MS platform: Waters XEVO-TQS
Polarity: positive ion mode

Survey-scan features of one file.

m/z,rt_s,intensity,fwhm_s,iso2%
395.116,1029,9.3e6,43,-
495.988,1029,9.0e6,100,-
564.793,1029,8.7e6,99,-
214.493,1029,8.0e6,30,-
393.131,1029,7.9e6,53,-
459.249,1029,7.6e6,11,-
318.885,1029,7.6e6,63,-
375.146,1029,6.8e6,14,-
111.125,1029,6.5e6,33,-
83.219,1029,6.4e6,13,-
437.423,1030,8.3e6,77,-
354.920,1030,7.9e6,10,-
83.091,1030,7.7e6,33,-
428.206,1030,7.6e6,15,-
110.869,1030,6.7e6,14,-
260.833,1030,6.5e6,10,-
428.014,1030,6.5e6,14,-
146.520,1031,8.1e6,15,-
393.067,1031,7.9e6,47,-
428.270,1031,7.6e6,33,-
354.856,1031,6.3e6,15,-
89.171,1032,7.5e6,10,-
318.758,1032,7.1e6,45,-
135.703,1033,8.6e6,33,-
88.915,1033,8.4e6,27,-
436.655,1033,7.1e6,8,-
120.726,1033,6.9e6,14,-
134.615,1033,6.0e6,4,-
136.151,1034,8.7e6,39,-
194.972,1034,8.4e6,111,-
136.087,1034,7.9e6,58,-
427.886,1034,7.5e6,13,-
495.796,1034,7.2e6,7,-
428.142,1034,7.0e6,13,-
498.228,1035,7.7e6,10,-
495.860,1035,7.6e6,31,-
68.818,1035,7.3e6,11,-
243.103,1035,7.2e6,12,-
454.256,1036,9.0e6,81,-
135.639,1036,8.3e6,46,-
394.796,1036,8.2e6,9,-
454.320,1036,8.1e6,7,-
108.693,1036,7.6e6,13,-
453.936,1036,7.5e6,8,-
69.010,1037,7.6e6,16,-
437.487,1037,7.0e6,13,-
441.391,1037,6.4e6,8,-
496.052,1038,9.0e6,108,-
167.065,1038,8.6e6,14,-
399.660,1038,7.0e6,7,-
89.107,1038,7.0e6,25,-
233.055,1038,6.3e6,10,-
324.774,1039,9.4e6,66,-
400.428,1039,9.4e6,82,-
325.350,1039,8.5e6,57,-
135.831,1039,8.5e6,43,-
195.228,1039,8.2e6,98,-
177.050,1039,8.2e6,13,-
120.854,1040,8.1e6,16,-
176.922,1040,7.4e6,10,-
176.858,1040,7.0e6,7,-
355.048,1040,6.4e6,9,-
395.052,1041,7.9e6,9,-
324.838,1042,9.1e6,49,-
563.449,1042,8.2e6,14,-
454.064,1042,7.6e6,10,-
428.206,1042,7.0e6,9,-
325.414,1043,8.8e6,37,-
81.234,1043,8.7e6,14,-
89.171,1043,7.2e6,11,-
136.215,1044,8.7e6,18,-
88.851,1044,7.0e6,10,-
194.780,1044,6.7e6,6,-
255.904,1045,9.4e6,27,-
195.100,1045,9.4e6,92,-
256.289,1045,9.2e6,38,-
255.840,1045,8.0e6,15,-
120.662,1045,7.9e6,15,-
427.694,1045,7.7e6,38,-
367.529,1045,7.0e6,10,-
88.787,1046,7.6e6,26,-
395.180,1046,7.4e6,14,-
374.570,1047,8.8e6,56,-
68.946,1047,8.0e6,13,-
454.192,1047,7.9e6,20,-
177.114,1048,8.5e6,15,-
94.612,1048,7.9e6,19,-
177.050,1048,7.5e6,8,-
104.852,1048,7.1e6,6,-
104.980,1048,7.0e6,15,-
135.959,1049,9.2e6,45,-
440.751,1049,7.1e6,21,-
393.067,1049,6.6e6,12,-
324.902,1050,9.2e6,52,-
553.144,1050,9.0e6,11,-
496.244,1051,8.3e6,87,-
89.107,1051,8.3e6,10,-
176.794,1051,7.0e6,8,-
150.296,1051,6.9e6,18,-
261.025,1052,9.2e6,13,-
453.936,1052,8.2e6,6,-
454.128,1052,8.0e6,31,-
371.050,1052,8.0e6,6,-
176.730,1052,8.0e6,7,-
427.822,1052,7.8e6,25,-
242.783,1052,7.7e6,18,-
242.975,1052,7.2e6,5,-
441.327,1053,8.6e6,7,-
428.270,1053,8.3e6,16,-
68.882,1053,7.8e6,7,-
261.217,1053,7.8e6,16,-
243.039,1053,6.8e6,7,-
394.732,1054,9.0e6,15,-
436.719,1054,8.0e6,15,-
437.423,1054,7.9e6,9,-
353.512,1054,7.4e6,11,-
167.065,1054,7.3e6,8,-
428.206,1054,7.0e6,9,-
440.879,1055,9.2e6,47,-
440.815,1055,8.6e6,53,-
498.036,1055,7.5e6,15,-
428.078,1055,6.6e6,9,-
104.916,1056,8.7e6,10,-
194.844,1056,8.4e6,12,-
317.413,1056,8.3e6,32,-
233.055,1056,7.9e6,8,-
122.710,1056,7.1e6,8,-
233.247,1056,6.7e6,7,-
135.703,1057,8.2e6,16,-
105.876,1057,7.7e6,12,-
367.657,1057,7.6e6,20,-
232.991,1057,7.6e6,8,-
325.030,1058,9.0e6,92,-
441.007,1058,8.7e6,45,-
195.100,1058,8.1e6,14,-
106.965,1058,7.2e6,7,-
255.712,1058,6.9e6,11,-
260.769,1059,8.2e6,13,-
498.292,1059,7.6e6,7,-
497.908,1059,6.8e6,9,-
232.927,1059,6.8e6,8,-
82.707,1060,9.1e6,65,-
122.838,1060,8.6e6,16,-
104.852,1060,7.5e6,10,-
353.512,1061,8.2e6,9,-
301.092,1061,8.0e6,7,-
285.283,1061,7.9e6,5,-
111.125,1061,7.7e6,17,-
225.054,1061,7.3e6,8,-
176.858,1062,8.2e6,15,-
355.048,1062,8.1e6,14,-
177.178,1062,7.9e6,12,-
224.798,1062,7.8e6,11,-
83.091,1062,7.6e6,20,-
182.299,1062,7.3e6,13,-
233.119,1063,8.8e6,9,-
83.219,1063,8.1e6,14,-
147.224,1063,7.9e6,13,-
279.394,1063,7.9e6,7,-
89.171,1063,7.3e6,16,-
71.058,1063,7.0e6,7,-
144.472,1064,8.8e6,5,-
82.899,1064,8.7e6,81,-
107.093,1064,8.6e6,25,-
324.838,1065,9.1e6,12,-
68.882,1065,8.9e6,33,-
58.513,1065,8.7e6,7,-
82.771,1065,8.6e6,66,-
400.492,1065,8.5e6,9,-
232.799,1065,8.4e6,25,-
70.930,1065,8.0e6,9,-
300.964,1065,7.6e6,8,-
407.213,1066,8.5e6,4,-
284.835,1066,8.4e6,6,-
70.994,1066,8.0e6,19,-
70.674,1066,7.9e6,16,-
256.032,1066,7.9e6,7,-
441.327,1066,7.7e6,5,-
255.840,1066,7.7e6,12,-
69.010,1067,9.0e6,16,-
145.176,1067,8.7e6,25,-
440.879,1067,8.4e6,18,-
123.158,1067,8.2e6,8,-
256.224,1068,8.6e6,8,-
134.807,1068,8.5e6,40,-
261.217,1068,8.4e6,18,-
407.277,1068,7.3e6,12,-
214.493,1069,9.0e6,22,-
150.296,1069,8.7e6,9,-
68.754,1069,7.8e6,10,-
109.269,1069,7.7e6,28,-
440.751,1069,7.7e6,5,-
71.122,1070,8.5e6,9,-
224.990,1070,8.3e6,17,-
232.991,1070,8.2e6,9,-
437.423,1070,7.0e6,7,-
224.606,1070,6.8e6,8,-
106.068,1071,8.6e6,28,-
261.281,1071,7.8e6,23,-
94.612,1072,9.4e6,14,-
104.788,1072,8.6e6,8,-
333.479,1072,8.5e6,21,-
233.055,1073,9.1e6,18,-
83.155,1073,8.6e6,28,-
233.183,1073,7.7e6,8,-
105.172,1074,8.7e6,10,-
83.027,1074,8.7e6,13,-
108.757,1075,9.3e6,7,-
563.449,1075,8.9e6,39,-
95.316,1075,8.8e6,10,-
68.689,1075,8.2e6,13,-
554.424,1075,8.2e6,15,-
105.876,1075,7.7e6,14,-
314.213,1075,7.4e6,6,-
70.802,1075,7.3e6,11,-
123.222,1076,9.4e6,59,-
117.525,1076,8.5e6,24,-
107.157,1076,7.3e6,11,-
325.350,1076,7.1e6,9,-
106.004,1077,9.1e6,22,-
324.902,1077,8.6e6,29,-
260.833,1077,8.1e6,11,-
441.135,1078,9.0e6,57,-
394.604,1078,8.0e6,9,-
106.837,1078,7.9e6,18,-
353.512,1079,7.8e6,24,-
105.940,1079,7.7e6,13,-
110.933,1079,7.0e6,9,-
106.965,1080,8.6e6,14,-
107.029,1080,8.3e6,19,-
177.114,1080,8.3e6,25,-
737.991,1081,8.9e6,7,-
498.100,1082,9.3e6,5,-
107.093,1082,8.4e6,18,-
151.064,1082,7.4e6,6,-
133.271,1083,9.0e6,81,-
355.176,1083,8.8e6,29,-
284.899,1083,8.3e6,57,-
70.994,1083,7.9e6,15,-
71.122,1084,9.4e6,23,-
88.723,1084,8.1e6,14,-
498.036,1084,7.5e6,6,-
182.043,1084,7.0e6,7,-
498.164,1085,8.8e6,10,-
146.520,1085,8.4e6,12,-
441.263,1085,7.9e6,8,-
242.975,1085,7.4e6,10,-
108.693,1086,8.1e6,17,-
147.224,1087,9.3e6,61,-
176.794,1087,9.0e6,18,-
122.966,1088,8.7e6,39,-
233.183,1088,8.5e6,7,-
106.132,1088,8.0e6,8,-
232.927,1088,8.0e6,31,-
69.202,1088,7.1e6,6,-
95.316,1089,8.8e6,7,-
213.661,1089,8.6e6,15,-
261.281,1089,8.5e6,16,-
313.765,1089,8.2e6,11,-
233.247,1089,7.6e6,15,-
232.799,1089,7.1e6,7,-
436.847,1089,7.0e6,13,-
150.296,1090,9.4e6,9,-
89.107,1090,9.3e6,44,-
177.242,1090,8.2e6,6,-
136.407,1090,8.1e6,5,-
611.773,1090,7.3e6,7,-
88.915,1091,9.3e6,64,-
106.901,1091,8.2e6,5,-
136.791,1091,6.8e6,7,-
554.360,1092,8.7e6,20,-
83.027,1092,8.5e6,42,-
177.178,1092,8.3e6,8,-
106.709,1092,8.0e6,14,-
224.734,1093,9.4e6,75,-
137.175,1093,8.5e6,10,-
122.646,1093,8.1e6,9,-
166.105,1093,6.7e6,7,-
177.114,1094,8.6e6,58,-
324.838,1094,7.3e6,15,-
104.916,1095,8.7e6,38,-
149.656,1096,8.8e6,35,-
324.710,1096,8.7e6,10,-
225.246,1096,8.6e6,15,-
255.712,1096,8.5e6,11,-
243.103,1096,7.8e6,11,-
355.304,1096,7.4e6,6,-
314.149,1096,7.1e6,10,-
106.773,1096,7.0e6,7,-
135.191,1097,9.4e6,28,-
134.679,1097,9.4e6,27,-
285.347,1097,9.3e6,42,-
82.899,1097,8.3e6,9,-
354.728,1097,7.5e6,12,-
106.004,1098,9.0e6,9,-
135.127,1098,8.9e6,20,-
176.986,1098,8.5e6,14,-
108.757,1099,9.2e6,16,-
611.837,1099,9.1e6,22,-
108.693,1099,8.7e6,14,-
232.991,1099,7.9e6,20,-
104.852,1099,7.9e6,13,-
122.070,1099,7.8e6,4,-
284.771,1100,9.0e6,34,-
182.235,1100,8.1e6,11,-
214.493,1100,8.1e6,17,-
327.078,1100,7.7e6,10,-
88.851,1101,9.4e6,72,-
256.289,1101,9.4e6,18,-
70.866,1101,8.9e6,11,-
82.707,1101,8.3e6,5,-
261.025,1102,9.3e6,18,-
182.107,1102,8.4e6,19,-
137.111,1102,8.0e6,14,-
822.286,1102,7.8e6,7,-
166.041,1102,7.6e6,7,-
327.014,1102,7.6e6,8,-
149.336,1102,6.6e6,14,-
82.643,1103,8.4e6,5,-
165.913,1103,8.2e6,20,-
260.705,1103,7.8e6,8,-
135.255,1103,7.8e6,7,-
333.543,1103,7.8e6,11,-
134.807,1104,9.1e6,42,-
260.833,1104,7.4e6,5,-
122.006,1105,9.2e6,4,-
441.007,1105,8.5e6,15,-
177.050,1105,8.1e6,21,-
121.814,1105,7.6e6,7,-
82.899,1106,9.3e6,5,-
68.818,1106,9.2e6,92,-
88.723,1106,9.1e6,19,-
121.302,1106,8.0e6,16,-
80.530,1106,7.7e6,11,-
95.316,1106,6.9e6,8,-
107.029,1108,9.3e6,26,-
70.738,1108,8.8e6,11,-
394.604,1108,8.2e6,28,-
113.877,1108,7.6e6,6,-
333.479,1109,9.3e6,35,-
355.112,1109,9.2e6,29,-
105.940,1109,8.7e6,23,-
71.058,1109,8.1e6,11,-
136.855,1109,7.8e6,8,-
354.920,1110,9.4e6,24,-
233.119,1111,7.4e6,6,-
225.246,1113,9.5e6,21,-
166.105,1113,9.4e6,13,-
324.774,1113,9.0e6,12,-
233.055,1113,8.7e6,11,-
166.169,1113,8.3e6,10,-
324.902,1113,7.7e6,13,-
104.724,1114,8.7e6,18,-
165.785,1114,8.7e6,10,-
177.178,1114,8.5e6,6,-
232.863,1114,8.1e6,24,-
106.197,1114,8.1e6,13,-
182.171,1114,7.8e6,6,-
261.089,1114,7.6e6,8,-
399.724,1114,7.5e6,7,-
822.222,1115,9.2e6,9,-
176.922,1115,8.9e6,7,-
105.876,1115,8.7e6,7,-
97.044,1115,8.5e6,10,-
612.349,1115,7.6e6,9,-
327.078,1116,8.6e6,17,-
612.413,1116,8.2e6,4,-
107.157,1117,9.4e6,18,-
108.757,1117,9.1e6,20,-
121.878,1117,7.4e6,8,-
122.902,1118,9.3e6,16,-
368.490,1118,8.8e6,28,-
327.142,1118,7.9e6,10,-
285.347,1118,7.1e6,13,-
106.132,1119,9.2e6,7,-
107.093,1119,9.1e6,16,-
146.520,1119,9.1e6,25,-
96.916,1119,8.9e6,26,-
70.674,1119,8.7e6,14,-
399.788,1119,8.4e6,17,-
144.408,1119,7.5e6,12,-
114.069,1119,7.4e6,6,-
121.942,1120,9.3e6,12,-
540.279,1120,8.4e6,7,-
327.206,1120,6.8e6,8,-
214.493,1121,9.1e6,7,-
177.050,1121,8.9e6,20,-
355.176,1121,8.7e6,22,-
82.707,1121,8.0e6,7,-
233.247,1121,7.4e6,16,-
354.856,1122,9.4e6,25,-
260.961,1122,8.2e6,15,-
553.144,1122,8.1e6,15,-
70.994,1122,7.9e6,11,-
107.221,1123,9.0e6,5,-
105.236,1123,8.5e6,14,-
441.007,1123,7.6e6,10,-
563.513,1124,9.2e6,21,-
313.765,1124,9.0e6,24,-
233.119,1124,8.9e6,14,-
